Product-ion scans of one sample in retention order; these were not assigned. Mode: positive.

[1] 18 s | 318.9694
203.0523	100
80.9483	76
135.0027	39
82.9454	29
191.0403	15
138.9063	14
140.9034	10
204.0555	7
194.0219	4
155.8790	3

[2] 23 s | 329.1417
176.0657	100
152.0705	30
177.0690	16
82.9454	14
80.9483	12
149.0184	10
203.0527	8
219.1369	7
129.8371	7
55.9677	6

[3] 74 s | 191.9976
191.9974	100
128.0192	16
170.9728	10
129.0186	3
135.0441	3
107.9601	3
105.9632	3
73.9869	2
147.9675	2
119.1475	2

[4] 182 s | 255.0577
255.0577	100
74.0970	26
196.1693	24
128.9534	15
80.9483	11
179.1065	9
219.1374	7
197.9896	6
235.0166	6
210.2224	6

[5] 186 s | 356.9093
90.9771	100
220.9344	53
288.9222	23
80.9485	11
164.9208	9
229.2770	6
118.0051	6
254.8203	6
202.9736	6
169.1987	5

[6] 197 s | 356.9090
90.9771	100
220.9345	66
288.9222	24
102.0917	24
82.9455	10
80.9483	9
92.0776	6
230.0184	6
193.8618	5
246.2922	5

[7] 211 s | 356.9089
90.9770	100
220.9342	67
288.9223	25
80.9483	9
96.9220	6
164.9205	6
276.0698	5
121.9327	5
103.9406	5
108.8453	5

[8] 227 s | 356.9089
90.9771	100
220.9343	70
288.9212	29
80.9483	12
82.9454	7
96.9220	7
164.9206	6
289.9242	5
197.8106	5
209.8134	4

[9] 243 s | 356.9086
90.9771	100
220.9342	44
288.9212	24
80.9483	9
82.9454	7
231.0965	6
289.9247	5
221.9372	5
187.2233	4
329.1566	4

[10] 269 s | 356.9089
90.9771	100
220.9343	67
288.9214	25
80.9485	12
107.9326	4
82.9455	4
53.9499	4
65.8957	3

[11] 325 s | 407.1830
90.9770	100
220.9342	24
80.9484	22
82.9454	18
407.1820	14
226.8695	9
315.0205	9
109.1343	9
304.8898	8
367.8251	8

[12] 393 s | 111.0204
87.0045	100
88.0047	95
97.0099	59
89.0025	43
98.0077	26
96.0098	15
69.0453	10
70.0657	7
70.0294	4
78.8741	3

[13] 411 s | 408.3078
81.0190	100
250.1773	59
90.9771	34
195.1227	26
94.0267	25
221.1747	22
266.1722	17
164.1047	14
89.0601	11
122.0578	10

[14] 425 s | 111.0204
88.0047	100
97.0098	68
87.0045	44
70.0658	42
89.0023	37
98.0075	29
96.0096	9
68.0501	8
71.0610	8
70.0293	7

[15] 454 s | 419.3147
149.0232	100
71.0861	86
57.0706	47
85.1016	37
167.0337	7
150.0264	7
321.1582	7
72.0894	5
237.0559	3
293.1747	3

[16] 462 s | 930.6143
229.0011	100
214.9855	38
213.0063	27
247.0117	24
601.4832	16
602.4876	10
197.0115	10
248.9910	10
232.9959	10
267.0892	9

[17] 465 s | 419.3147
149.0232	100
71.0861	41
85.1016	25
57.0706	21
150.0265	9
72.0895	2
86.1049	2
167.0340	2

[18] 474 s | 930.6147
229.0011	100
214.9855	48
213.0064	27
601.4846	22
247.0117	19
197.0114	17
232.9963	16
230.9805	16
230.0014	14
602.4895	12

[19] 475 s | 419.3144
149.0232	100
71.0861	70
85.1017	40
57.0706	33
150.0263	10
321.1587	5
242.2546	3
346.8765	2
203.9147	2
108.9265	2

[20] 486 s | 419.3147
149.0232	100
71.0861	71
85.1016	34
57.0706	31
321.1593	8
150.0268	6
72.0896	4
69.0704	3
329.3760	3
117.1147	3

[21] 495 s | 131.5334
88.0047	100
97.0098	54
89.0024	44
115.9642	40
98.0076	25
117.9596	17
116.9719	5
100.0142	5
111.0204	4
106.0150	3

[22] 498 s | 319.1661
319.1660	100
184.8887	29
90.9770	13
252.8760	3
182.8943	2
238.1084	1
213.1127	1
250.9149	1
278.1519	1
64.9781	1

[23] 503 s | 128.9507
87.0045	100
113.9638	64
96.0097	12
77.9992	8
86.0068	7
111.9685	5
112.9669	4
88.9530	2
110.0203	2
98.0139	2

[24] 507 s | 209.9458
84.9601	100
146.0296	80
143.9964	32
80.9483	31
64.0164	24
125.9861	21
102.9706	21
86.9562	19
145.0003	17
88.9530	16

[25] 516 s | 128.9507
87.0045	100
113.9638	67
96.0097	13
77.9993	8
86.0069	7
111.9685	5
84.0813	2
97.0080	1
84.0448	1
88.9530	1

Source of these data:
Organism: Homo sapiens
Acquired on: Q Exactive
Material: blood plasma
Title: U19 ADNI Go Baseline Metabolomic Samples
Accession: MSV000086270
